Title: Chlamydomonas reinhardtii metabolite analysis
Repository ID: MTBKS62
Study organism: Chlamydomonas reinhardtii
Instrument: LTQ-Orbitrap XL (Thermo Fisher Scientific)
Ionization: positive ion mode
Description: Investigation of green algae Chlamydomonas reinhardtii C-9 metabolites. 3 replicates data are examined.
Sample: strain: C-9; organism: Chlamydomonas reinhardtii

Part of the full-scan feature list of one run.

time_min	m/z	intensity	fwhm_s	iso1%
26.65	270.120	1.0e5	25	-
26.65	189.032	8.4e4	35	-
26.65	888.368	4.5e4	16	-
26.65	1237.812	3.6e4	92	-
26.65	392.287	3.4e4	357	-
26.70	1619.822	1.1e5	44	93
26.70	1081.220	6.8e4	44	-
26.70	1153.388	3.8e4	13	-
26.70	655.162	3.5e4	32	-
26.70	865.726	3.5e4	66	-
26.70	1234.812	3.3e4	19	-
26.76	290.146	6.8e4	26	-
26.76	235.174	5.8e4	19	-
26.76	164.566	3.7e4	26	-
26.76	506.751	3.5e4	29	-
26.81	1238.814	4.5e4	46	-
26.86	461.718	4.5e4	26	56
26.92	157.577	1.4e5	29	-
26.92	596.405	7.3e4	41	-
26.92	1238.213	7.2e4	89	-
26.92	1238.614	6.0e4	70	-
26.92	482.253	4.0e4	13	-
26.92	1071.301	3.5e4	26	-
26.97	1079.435	1.9e5	23	45
26.97	164.092	1.1e5	29	-
26.97	540.221	6.8e4	19	50
26.97	626.737	3.1e4	19	-
27.02	243.109	1.3e5	23	-
27.02	619.747	3.8e4	16	-
27.08	156.077	6.8e4	29	-
27.08	1081.304	6.8e4	26	41
27.08	597.734	6.5e4	19	38
27.08	1238.413	6.3e4	121	-
27.08	1149.292	3.5e4	23	-
27.08	430.247	3.1e4	45	87
27.13	1305.579	1.4e5	23	106
27.13	1044.246	5.6e4	23	66
27.13	1089.312	4.7e4	29	45
27.19	515.144	1.4e5	29	45
27.19	973.324	1.2e5	26	44
27.19	507.155	8.7e4	26	41
27.19	1035.386	8.3e4	23	74
27.19	1238.012	6.3e4	80	-
27.19	1054.344	6.3e4	24	56
27.19	811.272	3.4e4	23	-
27.24	1032.362	2.0e5	24	51
27.24	1080.886	8.3e4	268	24
27.24	1205.431	8.0e4	19	55
27.24	167.092	7.5e4	27	-
27.29	167.098	9.1e4	35	-
27.29	286.151	8.4e4	26	-
27.34	200.072	1.1e5	19	-
27.34	299.094	9.0e4	29	-
27.34	200.071	8.8e4	14	-
27.34	200.080	8.5e4	22	-
27.34	298.091	7.5e4	16	-
27.34	432.541	6.9e4	32	52
27.34	298.102	5.8e4	9	-
27.34	298.104	5.1e4	26	-
27.34	298.088	4.8e4	22	-
27.34	749.234	4.7e4	14	-
27.34	235.170	4.0e4	61	-
27.34	200.068	3.6e4	26	-
27.34	235.191	3.3e4	94	-
27.34	399.132	3.1e4	19	-
27.39	489.114	5.4e4	22	-
27.39	200.082	5.1e4	26	-
27.39	499.069	4.1e4	22	-
27.39	810.366	3.5e4	48	-
27.43	421.126	1.5e5	22	14
27.43	320.079	1.0e5	26	-
27.43	220.589	7.5e4	26	-
27.43	1084.441	4.3e4	19	70
27.43	247.045	4.1e4	22	-
27.43	196.100	4.0e4	32	-
27.43	797.282	3.4e4	11	-
27.47	255.071	7.3e4	16	-
27.47	254.074	6.7e4	23	-
27.47	281.029	6.5e4	23	-
27.47	818.412	5.3e4	375	-
27.52	529.114	1.0e5	26	-
27.52	829.282	4.2e4	36	-
27.52	551.096	3.5e4	23	-
27.52	200.085	3.3e4	19	-
27.52	280.526	3.1e4	17	-
27.56	153.095	1.9e5	33	15
27.56	391.284	1.3e5	765	-
27.56	746.719	1.1e5	33	-
27.56	410.214	4.9e4	21	-
27.56	254.063	4.9e4	14	-
27.56	747.053	4.4e4	58	-
27.56	171.082	4.4e4	32	-
27.56	810.382	4.0e4	102	-
27.56	449.230	3.7e4	31	-
27.56	298.107	3.7e4	19	-
27.56	759.737	3.7e4	48	142
27.56	839.427	3.6e4	201	-
27.62	559.789	2.0e5	61	13
27.62	761.301	1.6e5	15	89
27.62	225.559	1.0e5	21	-
27.62	175.119	9.5e4	27	-
27.62	772.291	4.9e4	15	-
27.67	703.787	1.5e5	22	55
27.67	746.050	1.2e5	64	106
27.67	1521.594	4.9e4	18	67
27.67	637.766	4.6e4	16	63
27.67	1428.549	4.4e4	19	58
27.67	802.935	3.7e4	44	-
27.72	160.084	1.8e5	25	-
27.72	319.161	3.7e4	33	-
27.72	650.710	3.4e4	19	-
27.72	305.182	3.2e4	36	-
27.77	275.171	1.2e5	29	-
27.77	150.569	6.3e4	22	-
27.77	448.895	5.3e4	56	-
27.82	560.291	1.3e5	71	-
27.82	272.135	4.1e4	29	-
27.82	240.134	3.5e4	22	-
27.82	494.562	3.4e4	42	91
27.88	289.162	8.8e4	26	-
27.88	235.186	8.0e4	166	-
27.88	235.175	7.8e4	29	-
27.88	1538.610	4.8e4	22	64
27.88	378.043	4.7e4	58	-
27.88	183.988	3.5e4	31	-
27.88	376.047	3.3e4	58	-
27.93	560.541	5.6e4	80	-
27.93	439.597	4.0e4	16	-
27.99	432.922	5.9e4	39	-
28.10	846.435	4.1e4	169	-
28.10	878.440	3.9e4	58	-
28.10	803.186	3.6e4	54	-
28.15	810.387	4.5e4	29	112
28.15	226.119	3.9e4	29	-
28.15	378.537	3.5e4	42	-
28.20	553.261	1.8e5	383	73
28.20	419.190	1.1e5	48	-
28.20	261.156	1.1e5	35	-
28.20	160.090	7.7e4	39	-
28.20	220.165	7.4e4	29	-
28.20	180.603	4.7e4	54	-
28.20	433.256	3.3e4	35	-
28.20	1233.355	3.3e4	26	-
28.26	558.919	1.4e5	222	-
28.26	534.936	4.0e4	19	-
28.26	189.093	3.6e4	26	-
28.31	843.261	1.8e5	16	35
28.31	166.600	1.3e5	26	-
28.31	420.884	4.6e4	35	72
28.31	449.094	4.5e4	16	-
28.31	522.283	4.4e4	35	-
28.36	865.243	1.5e5	19	34
28.36	173.595	5.7e4	38	-
28.36	860.288	5.7e4	19	-
28.42	558.585	1.6e5	304	-
28.42	596.171	1.3e5	22	45
28.42	545.644	5.9e4	57	-
28.42	843.820	4.4e4	16	71
28.42	258.624	3.6e4	22	-
28.47	534.252	1.4e5	22	26
28.47	588.182	1.1e5	22	67
28.47	1386.605	7.7e4	22	124
28.47	1135.378	6.3e4	22	50
28.47	309.131	5.0e4	193	-
28.47	973.324	4.4e4	19	-
28.47	1206.299	4.2e4	22	85
28.47	199.593	4.1e4	19	-
28.47	225.132	3.5e4	19	-
28.47	202.064	3.2e4	19	-
28.52	186.060	1.6e5	22	-
28.52	1243.357	6.8e4	22	39
28.52	810.378	5.8e4	83	-
28.52	217.998	3.9e4	41	-
28.58	209.946	9.4e4	48	-
28.58	204.967	8.0e4	48	-
28.58	200.996	7.4e4	44	-
28.58	378.043	5.0e4	134	-
28.58	207.159	5.0e4	393	-
28.58	240.180	4.3e4	156	-
28.58	378.046	3.6e4	19	-
28.63	545.310	8.3e4	48	-
28.63	521.948	5.0e4	38	-
28.63	535.270	3.7e4	64	-
28.68	235.185	7.2e4	105	-
28.68	483.268	4.0e4	41	72
28.68	545.979	3.9e4	41	-
28.68	1164.404	3.4e4	35	51
28.68	181.605	3.3e4	51	-
28.74	1392.551	1.0e5	25	62
28.74	285.165	7.9e4	19	-
28.74	754.293	3.8e4	19	-
28.74	347.087	3.5e4	25	-
28.79	159.592	7.2e4	41	-
28.79	708.690	4.2e4	73	99
28.79	827.322	3.9e4	13	79
28.79	829.389	3.4e4	105	-
28.84	531.769	9.7e4	61	42
28.84	1714.678	3.7e4	22	93
28.84	1367.483	3.5e4	32	49
28.84	857.842	3.4e4	13	93
